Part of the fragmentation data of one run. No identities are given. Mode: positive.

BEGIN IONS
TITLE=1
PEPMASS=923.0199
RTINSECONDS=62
321.933 252
339.931 162
451.962 159
453.941 247
545.967 173
565.964 361
677.978 756
678.974 173
789.992 852
923.014 999
END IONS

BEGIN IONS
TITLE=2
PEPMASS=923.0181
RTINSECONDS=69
321.931 401
453.948 235
543.962 162
545.954 167
565.969 408
677.977 924
678.979 155
789.993 809
791.002 222
923.013 999
END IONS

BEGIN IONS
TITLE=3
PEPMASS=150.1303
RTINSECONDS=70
135.107 183
136.108 42
150.130 999
END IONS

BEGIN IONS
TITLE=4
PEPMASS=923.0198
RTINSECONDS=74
321.931 216
433.939 207
453.951 126
543.963 169
545.952 207
565.963 318
677.977 664
789.988 999
790.997 207
923.009 944
END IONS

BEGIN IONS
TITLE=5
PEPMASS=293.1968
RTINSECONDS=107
123.118 225
128.111 110
145.051 482
184.096 68
184.180 60
193.141 416
202.110 999
203.109 100
228.123 105
284.179 61
END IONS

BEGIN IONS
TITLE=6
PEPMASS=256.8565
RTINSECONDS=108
123.118 652
124.121 41
128.109 143
145.049 480
146.050 68
184.173 84
193.141 235
202.110 999
203.117 121
228.124 102
END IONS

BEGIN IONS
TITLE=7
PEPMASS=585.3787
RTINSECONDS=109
123.113 65
202.109 184
284.185 321
285.190 85
324.216 108
385.270 211
386.270 72
402.210 100
467.354 52
585.372 999
END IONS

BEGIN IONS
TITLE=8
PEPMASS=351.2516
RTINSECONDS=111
123.118 187
145.050 112
193.143 407
202.109 999
284.189 245
302.195 291
324.214 210
334.729 234
335.229 101
345.234 217
END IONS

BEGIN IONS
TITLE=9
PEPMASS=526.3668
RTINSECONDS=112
202.112 486
284.191 305
285.188 273
334.719 428
375.772 999
376.270 417
385.265 721
467.352 326
485.292 315
496.342 305
END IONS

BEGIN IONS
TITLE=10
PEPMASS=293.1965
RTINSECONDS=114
123.119 196
143.099 367
145.049 361
159.070 122
162.074 168
202.109 999
216.125 202
227.147 131
245.151 225
250.160 350
END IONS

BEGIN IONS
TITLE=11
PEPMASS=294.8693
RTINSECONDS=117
123.117 363
143.096 204
145.050 409
159.066 136
193.143 236
202.110 999
203.114 96
216.124 391
227.141 99
245.152 73
END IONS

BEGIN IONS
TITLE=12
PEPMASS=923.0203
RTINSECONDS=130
321.934 199
431.949 149
433.941 259
453.943 180
545.957 157
565.964 362
657.960 144
677.977 894
789.990 713
923.013 999
END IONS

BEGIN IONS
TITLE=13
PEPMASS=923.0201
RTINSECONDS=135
321.931 266
433.940 134
453.947 253
545.958 126
565.958 330
677.971 708
678.977 119
789.984 999
790.991 170
923.008 707
END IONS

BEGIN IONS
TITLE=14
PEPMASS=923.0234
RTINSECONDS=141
321.931 291
433.937 208
453.947 222
545.957 210
563.959 141
565.960 353
675.972 171
677.976 689
789.992 999
923.014 770
END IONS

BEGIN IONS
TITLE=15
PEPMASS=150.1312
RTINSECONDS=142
120.080 61
134.104 103
135.109 301
136.110 75
150.130 999
END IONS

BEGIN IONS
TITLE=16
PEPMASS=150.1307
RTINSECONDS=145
120.080 55
134.095 125
135.105 551
136.110 139
148.120 52
150.129 999
END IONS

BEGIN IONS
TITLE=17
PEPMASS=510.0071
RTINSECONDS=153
261.113 180
332.160 133
434.113 130
456.253 467
457.240 216
474.259 999
475.266 245
480.240 138
504.270 235
508.255 177
END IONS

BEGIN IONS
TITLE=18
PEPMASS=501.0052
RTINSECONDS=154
261.111 999
262.120 90
266.177 101
312.715 56
334.721 60
412.289 64
468.235 59
486.251 116
488.300 99
499.263 71
END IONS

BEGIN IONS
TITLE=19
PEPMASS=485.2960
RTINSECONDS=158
261.108 365
267.924 348
290.889 348
323.848 417
337.256 487
342.840 495
372.932 348
408.029 487
412.288 999
413.273 712
END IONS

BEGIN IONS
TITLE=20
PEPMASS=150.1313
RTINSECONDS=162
120.078 35
134.100 118
135.106 510
136.106 62
150.129 999
END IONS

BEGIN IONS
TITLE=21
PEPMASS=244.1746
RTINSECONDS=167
140.058 16
159.071 193
160.078 30
172.078 91
173.085 29
182.067 14
185.083 10
187.126 16
244.172 999
END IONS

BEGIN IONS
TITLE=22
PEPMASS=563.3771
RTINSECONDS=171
211.112 113
219.174 232
305.219 161
362.271 999
363.275 276
364.280 106
388.295 106
414.401 104
561.357 198
563.369 404
END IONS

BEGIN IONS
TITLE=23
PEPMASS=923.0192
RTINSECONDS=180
319.935 198
321.931 234
453.951 251
545.960 215
565.971 340
675.986 166
677.978 694
789.988 854
790.990 164
923.015 999
END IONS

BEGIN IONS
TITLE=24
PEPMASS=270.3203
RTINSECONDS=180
135.086 226
138.051 111
158.192 542
159.068 363
159.193 164
160.076 208
172.072 290
184.078 715
185.084 999
186.093 360
END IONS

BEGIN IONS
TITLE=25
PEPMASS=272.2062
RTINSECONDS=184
156.175 9
158.192 45
159.070 96
172.077 37
184.079 30
185.087 19
186.093 10
270.188 170
270.317 442
272.204 999
END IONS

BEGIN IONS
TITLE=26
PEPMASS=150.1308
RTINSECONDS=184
134.096 88
135.107 424
136.109 122
137.116 35
150.129 999
END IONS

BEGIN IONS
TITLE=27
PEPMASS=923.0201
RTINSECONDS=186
319.937 322
321.929 322
341.936 205
453.950 283
565.965 627
677.976 947
678.982 179
789.986 999
790.997 247
923.011 984
END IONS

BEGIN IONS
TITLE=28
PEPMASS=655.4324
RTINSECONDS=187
203.113 53
266.174 58
333.718 51
334.723 108
337.106 984
338.105 999
339.111 174
509.494 58
573.194 54
653.389 118
END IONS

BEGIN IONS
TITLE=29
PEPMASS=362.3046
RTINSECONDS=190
283.264 726
284.264 166
301.177 171
302.198 357
317.148 275
335.151 702
340.320 999
341.327 310
353.165 409
362.300 243
END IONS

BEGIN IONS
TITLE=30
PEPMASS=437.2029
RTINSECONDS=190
261.081 76
279.091 74
297.103 82
317.141 406
318.149 88
335.154 999
336.153 198
353.164 647
354.166 129
355.165 32
END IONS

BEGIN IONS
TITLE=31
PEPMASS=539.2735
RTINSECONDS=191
261.085 308
279.094 119
297.097 142
317.142 791
335.153 828
336.152 249
353.164 999
354.168 155
537.397 112
539.267 140
END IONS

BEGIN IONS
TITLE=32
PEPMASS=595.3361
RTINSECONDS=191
297.097 46
317.142 332
318.152 71
320.178 54
335.153 876
336.158 157
353.162 999
354.164 157
539.272 80
575.192 71
END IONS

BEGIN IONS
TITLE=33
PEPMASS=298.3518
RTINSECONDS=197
156.037 72
158.189 129
161.021 92
185.088 50
186.098 90
186.226 48
212.922 63
242.091 50
280.244 55
298.352 999
END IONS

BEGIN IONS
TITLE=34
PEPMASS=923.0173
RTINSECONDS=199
321.930 448
433.940 317
453.948 255
545.961 173
565.958 464
677.980 735
678.970 173
789.992 993
790.974 263
923.007 999
END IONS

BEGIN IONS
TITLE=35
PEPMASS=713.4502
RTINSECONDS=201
200.108 23
271.148 28
371.154 26
402.217 23
479.248 32
523.180 24
538.247 23
554.757 23
699.997 24
713.447 999
END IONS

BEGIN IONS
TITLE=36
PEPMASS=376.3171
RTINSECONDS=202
123.118 223
234.176 54
272.019 41
302.198 347
303.218 85
311.296 999
312.301 131
315.173 48
368.355 821
369.356 320
END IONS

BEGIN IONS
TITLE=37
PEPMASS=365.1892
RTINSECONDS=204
318.957 171
340.322 183
361.235 256
362.243 999
363.242 370
END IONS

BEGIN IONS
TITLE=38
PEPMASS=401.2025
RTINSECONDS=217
266.991 98
283.052 138
311.296 152
399.307 999
END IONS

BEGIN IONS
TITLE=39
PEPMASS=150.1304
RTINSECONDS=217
122.095 22
134.097 120
135.104 602
136.107 54
150.129 999
END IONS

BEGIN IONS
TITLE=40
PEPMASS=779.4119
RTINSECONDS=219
312.160 29
393.262 44
401.193 63
407.269 44
506.299 83
507.321 39
509.205 44
735.492 76
776.911 37
777.530 999
END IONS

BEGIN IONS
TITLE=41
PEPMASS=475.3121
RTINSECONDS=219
178.127 54
205.133 146
293.175 424
294.177 99
362.170 64
412.412 90
471.279 54
472.334 75
473.347 999
475.315 941
END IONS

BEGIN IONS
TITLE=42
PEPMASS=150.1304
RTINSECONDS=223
120.077 31
134.098 107
135.002 12
135.105 667
136.110 94
150.129 999
END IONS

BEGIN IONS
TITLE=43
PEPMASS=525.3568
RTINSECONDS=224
291.199 62
312.174 58
341.267 313
342.269 44
350.662 51
416.233 75
450.786 44
521.337 49
523.251 392
525.351 999
END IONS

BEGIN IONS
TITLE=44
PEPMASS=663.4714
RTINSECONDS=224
283.128 13
311.260 17
341.263 26
374.242 15
376.244 54
377.251 20
602.359 24
603.355 13
661.467 17
663.464 999
END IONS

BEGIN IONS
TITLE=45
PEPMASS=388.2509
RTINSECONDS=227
148.112 33
167.107 38
176.105 44
194.119 83
212.130 38
276.124 381
277.136 43
328.223 63
385.303 34
388.247 999
END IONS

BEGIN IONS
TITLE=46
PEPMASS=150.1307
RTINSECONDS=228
120.084 13
134.097 91
135.106 444
136.108 81
150.130 999
END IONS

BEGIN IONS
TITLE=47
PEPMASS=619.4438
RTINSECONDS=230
302.209 23
308.177 27
315.166 24
343.192 24
377.220 20
505.687 26
555.418 24
615.903 23
617.424 57
619.440 999
END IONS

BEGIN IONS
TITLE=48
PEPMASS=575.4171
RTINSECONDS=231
212.113 54
293.174 48
294.177 27
297.246 39
302.214 85
461.236 24
513.327 32
516.320 39
573.340 68
575.413 999
END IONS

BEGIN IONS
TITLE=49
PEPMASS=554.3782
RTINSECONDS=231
302.216 18
303.222 16
309.136 20
357.195 29
385.229 18
409.301 45
425.688 18
551.345 26
552.640 17
554.371 999
END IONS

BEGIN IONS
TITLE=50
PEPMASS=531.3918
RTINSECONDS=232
190.127 286
249.184 208
251.136 309
279.151 250
290.207 250
302.214 172
360.203 244
521.054 238
528.389 494
529.317 999
END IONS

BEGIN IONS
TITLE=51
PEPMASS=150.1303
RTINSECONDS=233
121.088 26
134.096 98
135.105 511
136.113 68
150.129 999
END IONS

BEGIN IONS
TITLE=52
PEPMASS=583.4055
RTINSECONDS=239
123.120 33
311.295 159
312.290 35
328.325 39
337.120 20
368.351 999
369.355 254
370.358 24
394.366 65
581.344 52
END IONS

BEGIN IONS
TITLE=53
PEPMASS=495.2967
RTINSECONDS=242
183.068 204
185.080 297
381.155 164
383.171 230
396.391 247
433.255 285
435.274 363
436.272 187
492.318 240
493.282 999
END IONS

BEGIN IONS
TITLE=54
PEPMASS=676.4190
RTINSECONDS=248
393.296 356
397.237 593
421.261 254
462.246 279
581.234 288
615.385 372
637.296 533
672.456 372
674.392 999
676.421 889
END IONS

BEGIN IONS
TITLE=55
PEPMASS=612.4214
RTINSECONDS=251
212.124 14
233.078 6
421.255 7
452.493 6
543.403 5
544.244 15
576.373 6
609.380 6
610.375 18
612.414 999
END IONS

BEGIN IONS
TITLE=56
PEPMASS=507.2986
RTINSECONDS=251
179.071 143
197.082 260
392.203 176
395.172 96
444.298 108
447.274 142
448.264 74
504.330 999
505.335 386
507.293 643
END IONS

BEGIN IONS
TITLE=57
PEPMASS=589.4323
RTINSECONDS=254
234.159 457
280.158 348
358.200 307
418.219 786
419.247 225
470.318 277
474.273 479
478.228 501
528.333 243
530.350 999
END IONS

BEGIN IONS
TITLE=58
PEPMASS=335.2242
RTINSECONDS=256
152.136 71
168.031 233
223.099 180
224.131 414
225.122 51
335.220 999
END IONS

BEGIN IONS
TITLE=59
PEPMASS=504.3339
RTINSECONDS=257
236.133 61
330.167 47
332.187 88
388.249 37
392.204 130
442.294 47
444.308 293
445.311 139
502.313 162
504.329 999
END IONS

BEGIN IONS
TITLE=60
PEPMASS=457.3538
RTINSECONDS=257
201.002 999
440.386 812
455.333 874
END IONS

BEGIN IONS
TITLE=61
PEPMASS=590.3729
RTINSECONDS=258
262.146 147
280.154 331
358.199 107
418.219 179
470.327 167
471.334 130
530.345 604
531.344 268
588.346 109
590.365 999
END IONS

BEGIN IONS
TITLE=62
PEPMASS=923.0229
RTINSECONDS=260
321.928 526
339.936 186
342.925 165
433.944 269
453.950 250
565.958 242
675.979 173
677.980 836
789.988 999
790.993 167
END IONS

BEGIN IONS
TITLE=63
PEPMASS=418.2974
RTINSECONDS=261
304.162 73
305.153 46
306.168 152
307.176 45
415.304 33
416.278 88
418.294 999
END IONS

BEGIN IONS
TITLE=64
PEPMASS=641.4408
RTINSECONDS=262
326.273 6
638.562 5
639.408 6
641.436 999
END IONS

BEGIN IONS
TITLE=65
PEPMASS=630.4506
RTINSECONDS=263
313.189 41
335.221 38
389.249 109
390.260 46
447.301 53
505.326 40
606.634 47
621.411 59
628.410 964
628.911 999
END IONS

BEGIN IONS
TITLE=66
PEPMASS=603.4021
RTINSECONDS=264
246.152 220
274.142 398
292.156 506
370.198 211
430.221 652
482.323 191
490.243 243
542.348 999
543.362 262
544.360 236
END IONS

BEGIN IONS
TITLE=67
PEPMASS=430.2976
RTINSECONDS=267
158.968 5
248.123 6
318.171 150
319.177 26
320.168 8
374.224 28
427.334 40
428.329 11
430.295 999
END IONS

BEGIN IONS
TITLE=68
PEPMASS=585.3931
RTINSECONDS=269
315.166 87
317.190 156
335.204 90
344.175 116
421.256 999
422.261 243
516.331 288
517.337 136
583.398 113
585.393 541
END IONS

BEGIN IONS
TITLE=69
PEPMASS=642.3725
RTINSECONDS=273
155.030 58
277.140 84
388.211 999
389.215 321
390.213 75
472.261 87
497.276 178
532.292 58
584.381 45
642.365 214
END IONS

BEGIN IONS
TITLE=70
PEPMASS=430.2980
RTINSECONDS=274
283.127 86
295.209 54
317.178 56
318.164 161
319.173 107
427.329 245
428.348 138
430.292 999
END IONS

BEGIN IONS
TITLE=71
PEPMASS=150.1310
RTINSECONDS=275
120.083 44
134.096 193
135.106 698
136.112 75
138.097 10
150.130 999
END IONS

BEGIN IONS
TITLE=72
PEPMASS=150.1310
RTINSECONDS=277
120.085 23
121.088 8
122.093 10
134.099 59
135.106 461
136.107 60
150.129 999
END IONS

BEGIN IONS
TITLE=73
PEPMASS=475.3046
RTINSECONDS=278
251.049 779
252.051 128
307.112 744
308.115 178
362.199 23
363.172 999
364.175 159
365.181 56
419.236 57
420.236 39
END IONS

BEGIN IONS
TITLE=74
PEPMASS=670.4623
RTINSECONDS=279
307.193 39
327.228 64
401.245 46
483.333 39
603.387 47
666.693 51
667.417 58
668.432 43
668.680 52
670.458 999
END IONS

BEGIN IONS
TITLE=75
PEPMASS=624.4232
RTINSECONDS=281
150.127 999
233.087 290
239.091 290
303.151 285
320.149 328
421.249 466
463.300 328
563.354 419
621.365 304
622.348 314
END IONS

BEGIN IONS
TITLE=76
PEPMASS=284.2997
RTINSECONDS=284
135.092 34
226.098 125
282.167 62
284.298 999
END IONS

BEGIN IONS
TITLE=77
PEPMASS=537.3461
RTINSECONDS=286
213.078 287
236.122 134
363.174 181
423.191 416
475.298 126
477.312 395
478.313 164
497.276 999
498.275 250
535.319 724
END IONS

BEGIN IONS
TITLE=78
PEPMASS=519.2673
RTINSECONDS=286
168.077 615
307.108 845
349.195 999
363.171 938
364.165 630
381.307 753
476.115 661
481.265 538
516.314 953
517.359 737
END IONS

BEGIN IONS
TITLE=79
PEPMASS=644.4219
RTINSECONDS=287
320.141 109
360.139 117
391.283 133
472.265 279
497.284 123
514.266 109
532.291 268
584.389 615
585.386 270
644.413 999
END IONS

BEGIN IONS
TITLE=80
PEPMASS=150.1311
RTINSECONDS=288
120.082 8
122.093 5
134.097 92
135.105 450
136.110 51
148.111 10
150.129 999
END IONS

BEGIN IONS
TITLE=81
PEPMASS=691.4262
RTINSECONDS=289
219.179 19
385.234 9
391.249 11
447.294 8
505.334 13
561.357 11
563.373 21
679.463 12
689.420 12
691.417 999
END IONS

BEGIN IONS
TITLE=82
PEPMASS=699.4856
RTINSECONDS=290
198.965 569
334.176 569
385.227 819
386.237 597
430.886 860
540.141 597
635.368 583
638.442 999
669.952 638
697.418 764
END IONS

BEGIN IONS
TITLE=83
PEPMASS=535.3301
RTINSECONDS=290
211.066 167
267.118 187
363.175 276
423.198 297
475.300 342
479.251 146
495.262 721
496.270 358
497.283 365
535.323 999
END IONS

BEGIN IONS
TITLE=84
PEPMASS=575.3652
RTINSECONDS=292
205.090 83
251.094 125
351.106 77
403.208 162
461.291 77
463.234 219
515.334 152
572.380 100
573.429 820
575.357 999
END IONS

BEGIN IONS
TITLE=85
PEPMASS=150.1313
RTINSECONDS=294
120.081 32
121.088 7
122.093 14
134.097 118
135.105 534
136.111 56
148.118 9
150.129 999
END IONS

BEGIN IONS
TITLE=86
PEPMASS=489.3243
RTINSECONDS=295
265.073 43
266.070 39
304.273 21
377.196 166
378.198 61
431.314 35
460.377 41
486.383 79
487.361 61
489.320 999
END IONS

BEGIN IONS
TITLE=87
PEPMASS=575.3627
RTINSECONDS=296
403.214 125
460.276 55
461.302 43
462.304 62
463.229 120
464.259 118
515.335 124
572.391 113
573.431 999
575.357 555
END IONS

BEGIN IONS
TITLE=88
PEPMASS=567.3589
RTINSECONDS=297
258.137 393
370.259 556
392.243 347
482.387 620
504.370 718
505.365 458
525.308 538
564.385 999
565.393 518
567.351 349
END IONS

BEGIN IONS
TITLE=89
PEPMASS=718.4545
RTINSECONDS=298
260.169 130
316.150 135
334.167 134
505.333 134
546.307 199
599.416 152
658.430 389
659.423 157
716.438 194
718.448 999
END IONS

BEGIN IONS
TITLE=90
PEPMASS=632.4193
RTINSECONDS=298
251.094 120
266.141 74
293.174 144
308.153 74
460.264 146
572.390 338
573.395 183
575.360 107
630.398 113
632.413 999
END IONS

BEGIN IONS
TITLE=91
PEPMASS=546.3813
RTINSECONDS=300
377.198 52
432.236 116
434.250 178
435.256 59
437.207 89
489.317 126
490.316 47
543.423 293
544.370 260
546.376 999
END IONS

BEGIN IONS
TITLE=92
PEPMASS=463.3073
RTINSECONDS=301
351.178 189
352.181 33
353.189 6
407.238 9
460.330 10
463.302 999
END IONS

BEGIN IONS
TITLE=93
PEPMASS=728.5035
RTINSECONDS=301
311.105 9
463.301 16
549.328 10
649.469 11
670.425 17
671.448 27
685.432 13
725.447 10
726.477 9
728.496 999
END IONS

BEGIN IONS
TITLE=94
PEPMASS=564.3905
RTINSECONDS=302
197.083 299
258.149 157
277.179 346
327.159 207
363.265 189
391.212 461
451.237 244
482.393 157
503.332 999
504.344 292
END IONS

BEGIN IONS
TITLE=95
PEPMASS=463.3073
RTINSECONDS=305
295.115 14
351.178 198
352.182 25
353.201 33
407.249 35
423.321 28
424.320 14
460.335 31
461.341 36
463.301 999
END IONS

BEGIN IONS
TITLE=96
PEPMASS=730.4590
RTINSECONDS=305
282.151 343
300.162 206
346.165 270
498.281 163
610.409 202
670.428 518
671.430 325
672.441 202
728.499 779
730.451 999
END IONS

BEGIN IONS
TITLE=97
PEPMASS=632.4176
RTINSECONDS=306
248.129 640
266.142 740
284.159 323
293.173 999
379.210 266
477.312 356
491.337 283
570.375 290
630.402 377
632.414 933
END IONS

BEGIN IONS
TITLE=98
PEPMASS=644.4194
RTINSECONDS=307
234.151 104
320.151 195
472.267 221
474.283 159
534.303 201
584.393 370
585.397 139
586.409 281
642.426 170
644.416 999
END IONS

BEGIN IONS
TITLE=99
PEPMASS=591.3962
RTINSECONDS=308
367.143 20
461.242 28
462.267 12
478.281 13
479.263 211
480.275 44
481.274 14
535.332 13
587.409 13
591.388 999
END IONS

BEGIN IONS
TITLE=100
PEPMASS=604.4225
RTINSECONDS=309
261.113 211
279.123 341
319.113 179
379.138 203
431.237 552
491.257 379
543.361 533
544.374 184
601.474 999
602.471 314
END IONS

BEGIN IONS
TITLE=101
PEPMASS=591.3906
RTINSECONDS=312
136.117 46
367.147 51
461.255 58
477.315 37
479.261 252
480.266 81
517.316 45
588.393 31
589.394 29
591.388 999
END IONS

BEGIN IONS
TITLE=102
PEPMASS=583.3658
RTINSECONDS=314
156.077 34
238.106 120
256.119 28
401.205 65
416.233 28
418.326 25
457.375 29
497.277 102
498.289 46
583.363 999
END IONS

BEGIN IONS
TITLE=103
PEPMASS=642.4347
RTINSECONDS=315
278.140 73
317.191 69
335.197 67
472.271 97
477.317 999
478.322 300
529.323 60
532.290 58
581.419 68
584.393 208
END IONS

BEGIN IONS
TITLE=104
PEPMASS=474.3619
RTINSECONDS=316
153.054 16
250.104 13
360.214 48
361.197 36
362.229 191
363.232 39
365.194 55
417.286 22
472.338 59
474.355 999
END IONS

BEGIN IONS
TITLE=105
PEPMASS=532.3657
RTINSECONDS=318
331.192 61
361.191 133
401.229 48
417.245 59
457.294 76
473.319 85
474.332 85
495.298 674
496.306 48
532.359 999
END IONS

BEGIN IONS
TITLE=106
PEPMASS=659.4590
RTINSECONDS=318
246.152 400
274.145 348
292.157 789
374.158 266
426.262 303
486.283 708
538.383 228
546.304 387
598.404 999
599.412 284
END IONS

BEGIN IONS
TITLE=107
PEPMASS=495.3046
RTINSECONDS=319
167.070 48
168.065 46
272.200 50
321.214 41
380.207 65
432.311 80
491.333 140
492.333 231
493.351 108
495.298 999
END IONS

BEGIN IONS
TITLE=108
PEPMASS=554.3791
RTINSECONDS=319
202.123 702
248.131 876
249.134 546
266.137 688
374.235 413
486.357 999
487.364 460
498.349 521
551.445 583
551.621 673
END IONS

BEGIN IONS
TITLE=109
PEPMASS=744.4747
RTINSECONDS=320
300.166 400
379.223 476
491.348 436
551.372 275
633.429 408
663.503 336
684.443 360
685.470 999
686.477 428
744.467 753
END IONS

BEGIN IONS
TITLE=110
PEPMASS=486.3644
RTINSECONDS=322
262.108 26
374.231 266
375.234 61
376.233 7
483.288 8
486.357 999
END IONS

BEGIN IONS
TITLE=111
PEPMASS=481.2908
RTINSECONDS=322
222.120 20
240.123 8
348.186 10
365.197 8
366.200 20
374.224 49
439.288 9
478.332 16
479.359 49
481.284 999
END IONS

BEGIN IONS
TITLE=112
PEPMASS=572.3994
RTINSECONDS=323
150.130 998
151.132 195
248.128 504
266.141 339
331.232 196
400.247 685
460.267 999
461.284 336
512.372 706
513.378 242
END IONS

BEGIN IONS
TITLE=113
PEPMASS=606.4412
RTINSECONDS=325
150.128 137
258.153 106
276.162 254
322.166 125
336.180 124
364.248 163
434.289 122
494.308 298
495.310 96
606.432 999
END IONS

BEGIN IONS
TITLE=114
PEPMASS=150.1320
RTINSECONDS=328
120.082 13
121.090 7
122.096 6
134.098 88
135.105 409
136.110 54
150.130 999
END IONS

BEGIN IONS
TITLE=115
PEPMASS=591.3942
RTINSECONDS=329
213.079 63
369.152 29
419.237 30
421.257 34
479.260 174
480.263 41
481.276 130
533.380 93
534.384 29
591.389 999
END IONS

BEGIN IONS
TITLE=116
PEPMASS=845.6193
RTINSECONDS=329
279.090 203
561.341 175
673.466 220
674.469 105
733.483 152
785.588 241
786.597 103
842.649 120
843.650 86
845.614 999
END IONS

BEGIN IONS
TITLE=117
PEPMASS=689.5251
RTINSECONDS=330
205.088 397
251.094 999
269.104 210
325.167 356
407.169 231
519.292 571
576.352 267
579.317 439
631.420 992
632.432 368
END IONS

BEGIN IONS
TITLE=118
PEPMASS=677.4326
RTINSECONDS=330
239.093 321
293.175 388
294.138 635
335.220 644
391.281 821
421.253 864
422.254 383
674.459 999
675.467 607
677.430 395
END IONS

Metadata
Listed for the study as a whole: unidentified soil organisms, unidentified plant colonizing microorganisms
Mass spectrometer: micrOTOF-Q II
Preparation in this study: Swabs soaked in ethyl acetate used to sample plant surfaces and soil; extracts analysed by LC-MS on a micrOTOF-Q II.
Material: leaf swab
Extract: ethyl acetate
Title: Tomato Plant 3D Swabs with controls
